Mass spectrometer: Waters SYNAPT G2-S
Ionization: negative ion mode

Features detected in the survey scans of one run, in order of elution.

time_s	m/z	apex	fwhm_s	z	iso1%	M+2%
347	523.7859	1.8e2	12	-	-	-
348	163.9423	3.9e2	20	-	-	-
348	309.8631	3.5e2	19	-	-	-
348	276.8987	3.2e2	29	-	-	-
348	136.8634	3.0e2	10	-	-	-
348	191.9478	1.6e2	11	-	-	-
348	157.9314	1.3e2	12	-	-	-
349	258.9177	6.7e2	36	-	-	-
349	61.9882	1.9e2	14	-	-	-
349	179.9369	1.8e2	13	-	-	-
350	103.9202	6.4e2	31	-	-	-
350	191.9349	5.5e2	38	-	-	-
350	394.8947	3.5e2	62	-	-	-
350	420.8442	3.3e2	13	-	-	-
350	161.9261	2.4e2	14	-	-	-
350	476.7813	2.2e2	11	-	-	-
351	340.8383	6.9e2	13	-	-	-
351	278.9043	5.3e2	16	-	-	-
351	188.9493	4.8e2	15	-	-	-
351	453.8242	3.2e2	15	-	-	-
351	334.8654	2.4e2	14	-	-	-
351	498.7867	2.1e2	16	-	-	-
351	235.9643	2.0e2	11	-	-	-
351	156.8950	1.9e2	10	-	-	-
351	275.9093	1.8e2	10	-	-	-
351	336.8858	1.7e2	12	-	-	-
351	340.8543	1.7e2	6	-	-	-
351	573.7986	1.5e2	8	-	-	-
351	195.9073	1.3e2	7	-	-	-
352	188.9342	3.2e2	34	-	-	-
352	385.8371	2.8e2	8	-	-	-
352	178.9485	2.4e2	9	-	-	-
352	304.8706	2.0e2	12	-	-	-
352	171.0034	1.8e2	11	-	-	-
352	154.9595	1.7e2	12	-	-	-
352	589.7699	1.3e2	10	-	-	-
352	408.8168	1.3e2	9	-	-	-
353	263.8689	6.0e2	26	-	-	-
353	171.1033	3.5e2	16	-	-	-
353	186.9321	2.6e2	45	-	-	-
353	315.2009	2.3e2	10	-	-	-
354	308.8635	4.7e2	25	-	-	-
354	362.8779	3.7e2	24	-	-	-
354	241.8923	3.0e2	29	-	-	-
354	334.8833	2.4e2	6	-	-	-
354	324.8668	2.0e2	23	-	-	-
354	328.9008	1.6e2	9	-	-	-
354	420.7965	1.5e2	4	-	-	-
355	356.8345	3.4e2	12	-	-	-
355	187.9298	2.8e2	14	-	-	-
355	117.9292	2.5e2	14	-	-	-
355	136.9101	2.2e2	22	-	-	-
355	233.9454	2.0e2	12	-	-	-
356	170.9417	3.0e2	7	-	-	-
356	115.9213	2.4e2	19	-	-	-
356	161.8950	2.3e2	13	-	-	-
356	232.9388	1.8e2	12	-	-	-
358	173.0841	6.7e2	8	-	-	-
358	388.8752	3.4e2	7	-	-	-
358	311.8356	2.4e2	22	-	-	-
358	391.8901	2.0e2	13	-	-	-
359	189.9587	4.6e2	6	-	-	-
359	152.8958	4.4e2	20	-	-	-
359	350.8609	1.9e2	7	-	-	-
359	252.9045	1.5e2	10	-	-	-
359	186.9271	1.3e2	10	-	-	-
360	420.8476	5.3e2	7	-	-	-
360	303.8656	2.5e2	18	-	-	-
360	160.9758	2.1e2	10	-	-	-
360	469.8291	1.4e2	10	-	-	-
361	132.8683	4.5e2	17	-	-	-
361	196.8965	2.8e2	27	-	-	-
361	241.9148	2.5e2	10	-	-	-
361	297.8316	2.5e2	20	-	-	-
361	161.0040	2.1e2	7	-	-	-
361	123.9026	1.9e2	7	-	-	-
361	156.8949	1.4e2	11	-	-	-
362	365.8881	7.0e2	16	-	-	-
362	241.8850	4.4e2	27	-	-	-
362	339.8633	1.9e2	19	-	-	-
362	333.8984	1.6e2	10	-	-	-
363	217.8637	3.2e2	13	-	-	-
363	218.8697	3.0e2	8	-	-	-
363	211.9092	2.7e2	18	-	-	-
363	534.8107	2.4e2	13	-	-	-
364	182.9561	2.2e2	26	-	-	-
364	178.9512	2.0e2	6	-	-	-
364	229.8754	1.9e2	9	-	-	-
364	148.9003	1.1e2	9	-	-	-
365	262.8633	2.8e2	11	-	-	-
365	179.9811	2.5e2	12	-	-	-
365	168.8907	1.9e2	22	-	-	-
365	494.7860	1.7e2	11	-	-	-
365	341.8417	1.0e2	9	-	-	-
366	196.8880	5.3e2	7	-	-	-
366	184.9215	3.0e2	12	-	-	-
366	450.8437	1.7e2	14	-	-	-
367	134.9886	7.2e2	29	-	-	-
367	365.8958	3.2e2	13	-	-	-
367	482.7969	3.2e2	13	-	-	-
